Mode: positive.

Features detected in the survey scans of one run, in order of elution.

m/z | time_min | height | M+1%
492.653 | 2.78 | 8.4e3 | -
492.452 | 2.78 | 8.1e3 | -
492.855 | 2.78 | 7.6e3 | -
615.556 | 2.78 | 5.0e3 | 47
160.043 | 2.78 | 3.4e4 | -
191.081 | 2.78 | 8.4e3 | -
264.051 | 2.78 | 6.0e3 | -
106.064 | 2.78 | 5.8e3 | -
295.074 | 2.78 | 5.4e3 | -
493.110 | 2.78 | 4.7e3 | -
615.315 | 2.78 | 4.6e3 | 105
248.220 | 2.79 | 1.1e4 | -
442.926 | 2.79 | 9.8e3 | 103
236.995 | 2.79 | 5.3e3 | -
663.881 | 2.79 | 4.9e3 | -
481.751 | 2.79 | 7.2e3 | -
481.499 | 2.79 | 6.5e3 | -
328.224 | 2.79 | 5.4e3 | -
462.255 | 2.80 | 7.0e3 | -
245.135 | 2.80 | 5.8e3 | -
537.293 | 2.80 | 5.0e3 | -
443.268 | 2.80 | 1.0e4 | -
218.151 | 2.81 | 5.8e3 | -
433.980 | 2.81 | 1.7e4 | 58
590.961 | 2.81 | 6.6e3 | 97
579.305 | 2.81 | 6.3e3 | -
290.945 | 2.81 | 5.4e3 | -
434.233 | 2.82 | 2.0e4 | -
429.729 | 2.82 | 1.1e4 | -
469.258 | 2.82 | 8.1e3 | 59
443.474 | 2.82 | 7.6e3 | -
866.950 | 2.82 | 6.0e3 | 88
429.482 | 2.82 | 1.1e4 | 52
695.034 | 2.82 | 1.0e4 | 120
443.725 | 2.82 | 6.3e3 | -
521.780 | 2.83 | 1.8e4 | 60
305.221 | 2.83 | 9.9e3 | -
498.946 | 2.83 | 2.4e4 | 86
747.907 | 2.83 | 1.2e4 | 82
670.320 | 2.83 | 8.9e3 | 58
682.357 | 2.83 | 5.8e3 | -
459.277 | 2.83 | 5.4e3 | -
476.305 | 2.84 | 2.8e4 | 21
481.261 | 2.84 | 2.1e4 | -
511.591 | 2.84 | 7.9e3 | 86
177.953 | 2.84 | 6.3e3 | -
451.742 | 2.84 | 9.7e3 | 49
307.982 | 2.84 | 9.3e3 | -
601.985 | 2.84 | 9.0e3 | 100
308.482 | 2.84 | 8.1e3 | 29
588.764 | 2.84 | 6.9e3 | 66
459.990 | 2.84 | 4.5e3 | -
431.998 | 2.85 | 1.7e4 | 19
597.989 | 2.85 | 9.8e3 | 25
451.987 | 2.85 | 8.1e3 | -
539.786 | 2.85 | 7.2e3 | 80
299.493 | 2.85 | 6.8e3 | -
645.314 | 2.85 | 5.1e3 | -
607.738 | 2.85 | 4.7e3 | -
590.299 | 2.85 | 4.4e3 | -
147.034 | 2.86 | 5.5e3 | -
273.951 | 2.86 | 5.4e3 | -
257.975 | 2.86 | 4.9e3 | -
565.604 | 2.86 | 1.2e4 | 62
554.597 | 2.86 | 8.1e3 | -
625.661 | 2.87 | 1.3e4 | 103
407.134 | 2.87 | 7.1e3 | -
500.190 | 2.87 | 5.2e3 | -
469.752 | 2.87 | 2.6e4 | -
469.501 | 2.87 | 2.5e4 | 53
393.953 | 2.87 | 1.5e4 | -
402.689 | 2.87 | 1.3e4 | 45
402.938 | 2.87 | 9.8e3 | -
474.908 | 2.87 | 9.6e3 | 98
501.604 | 2.87 | 9.5e3 | 89
629.843 | 2.87 | 8.6e3 | 80
470.252 | 2.87 | 6.6e3 | -
416.227 | 2.87 | 5.4e3 | -
218.148 | 2.87 | 5.1e3 | -
785.387 | 2.88 | 1.1e4 | 94
516.310 | 2.88 | 7.4e3 | -
536.579 | 2.88 | 6.7e3 | -
659.835 | 2.88 | 4.5e3 | 103
520.805 | 2.89 | 1.4e4 | 57
218.974 | 2.89 | 4.6e3 | -
637.862 | 2.89 | 6.3e3 | -
290.941 | 2.89 | 4.6e3 | -
502.263 | 2.90 | 7.6e3 | 56
577.551 | 2.90 | 7.1e3 | 39
502.518 | 2.90 | 6.1e3 | -
681.378 | 2.90 | 1.3e4 | 78
273.951 | 2.90 | 5.4e3 | -
705.841 | 2.91 | 5.0e3 | -
176.554 | 2.91 | 4.5e3 | -
520.331 | 2.91 | 2.0e4 | -
525.284 | 2.91 | 1.4e4 | 20
224.072 | 2.91 | 8.2e3 | -
583.801 | 2.92 | 9.7e3 | 52
471.259 | 2.93 | 3.1e4 | -
471.009 | 2.93 | 2.6e4 | 56
572.815 | 2.93 | 1.8e4 | 59
627.673 | 2.93 | 1.2e4 | 94
394.859 | 2.93 | 9.2e3 | -
591.786 | 2.93 | 7.6e3 | 58
304.212 | 2.93 | 7.5e3 | -
471.764 | 2.93 | 7.3e3 | -
631.376 | 2.93 | 4.6e3 | -
487.390 | 2.93 | 2.5e4 | 31
532.622 | 2.93 | 2.4e4 | 76
244.197 | 2.93 | 1.1e4 | -
564.818 | 2.93 | 6.3e3 | -
604.325 | 2.93 | 4.4e3 | 58
541.287 | 2.94 | 6.0e3 | 54
218.148 | 2.94 | 5.4e3 | -
400.241 | 2.94 | 8.9e3 | 69
536.279 | 2.94 | 5.0e3 | -
610.839 | 2.94 | 4.7e3 | 63
448.210 | 2.95 | 3.5e4 | 70
255.942 | 2.95 | 1.2e4 | -
460.862 | 2.95 | 6.1e3 | 69
671.816 | 2.95 | 9.3e3 | 79
375.169 | 2.95 | 4.9e3 | -
499.892 | 2.96 | 4.9e3 | -
365.116 | 2.96 | 1.1e4 | -
529.813 | 2.96 | 9.6e3 | -
235.175 | 2.96 | 8.4e3 | -
239.966 | 2.96 | 7.9e3 | 19
358.270 | 2.96 | 7.7e3 | -
244.683 | 2.96 | 7.3e3 | -
236.995 | 2.96 | 5.5e3 | -
206.080 | 2.96 | 4.4e3 | -
244.178 | 2.97 | 1.8e4 | -
564.359 | 2.97 | 1.0e4 | 31
160.041 | 2.97 | 7.3e3 | -
333.090 | 2.97 | 5.6e3 | -
569.312 | 2.97 | 8.5e3 | -
276.126 | 2.98 | 1.1e4 | -
503.234 | 2.98 | 4.8e3 | 48
218.977 | 2.98 | 4.4e3 | -
441.294 | 2.98 | 7.2e3 | 53
522.201 | 2.98 | 6.5e3 | -
611.966 | 2.98 | 5.9e3 | -
185.023 | 2.98 | 4.8e3 | -
126.989 | 2.98 | 4.8e3 | -
459.228 | 2.99 | 1.6e4 | 54
459.482 | 2.99 | 1.5e4 | -
437.250 | 2.99 | 4.7e3 | -
616.662 | 3.01 | 6.6e3 | 98
218.151 | 3.01 | 6.2e3 | -
660.619 | 3.01 | 4.9e3 | -
241.979 | 3.02 | 3.8e4 | -
316.052 | 3.02 | 2.3e4 | -
188.919 | 3.02 | 1.5e4 | -
231.907 | 3.02 | 9.5e3 | -
120.080 | 3.02 | 8.6e3 | -
255.945 | 3.02 | 1.4e4 | -
508.027 | 3.02 | 1.2e4 | -
507.775 | 3.02 | 1.1e4 | 80
496.274 | 3.02 | 4.6e3 | -
652.356 | 3.03 | 5.9e3 | 72
553.950 | 3.03 | 1.8e4 | -
608.382 | 3.03 | 8.8e3 | -
613.335 | 3.03 | 5.0e3 | -
179.062 | 3.03 | 4.7e3 | -
554.615 | 3.04 | 7.0e3 | -
830.416 | 3.04 | 5.3e3 | 80
218.974 | 3.04 | 4.6e3 | -
536.241 | 3.04 | 7.1e3 | -
527.759 | 3.05 | 1.0e4 | 60
646.843 | 3.05 | 8.2e3 | -
695.821 | 3.05 | 9.3e3 | -
696.072 | 3.05 | 9.3e3 | -
927.084 | 3.05 | 7.9e3 | 144
457.266 | 3.05 | 5.9e3 | -
520.267 | 3.06 | 1.5e4 | 84
695.573 | 3.06 | 6.6e3 | -
705.310 | 3.06 | 5.1e3 | -
779.889 | 3.06 | 4.8e3 | 83
705.558 | 3.06 | 4.7e3 | -
540.042 | 3.06 | 1.4e4 | 33
539.797 | 3.06 | 1.2e4 | -
236.999 | 3.06 | 5.9e3 | -
719.381 | 3.06 | 5.6e3 | 92
491.943 | 3.08 | 7.9e3 | 94
481.565 | 3.08 | 6.3e3 | -
427.482 | 3.08 | 8.2e3 | 46
427.732 | 3.08 | 7.9e3 | -
484.244 | 3.08 | 7.0e3 | 56
834.974 | 3.08 | 6.5e3 | 92
556.990 | 3.09 | 3.3e4 | 89
569.637 | 3.09 | 7.6e3 | 99
736.872 | 3.09 | 6.7e3 | -
627.325 | 3.09 | 5.6e3 | 177
504.232 | 3.09 | 4.5e3 | -
652.412 | 3.09 | 5.7e3 | -
539.632 | 3.10 | 6.8e3 | -
505.595 | 3.10 | 5.2e3 | 89
547.802 | 3.11 | 5.8e3 | 71
651.330 | 3.11 | 4.6e3 | 77
243.206 | 3.11 | 1.5e4 | 18
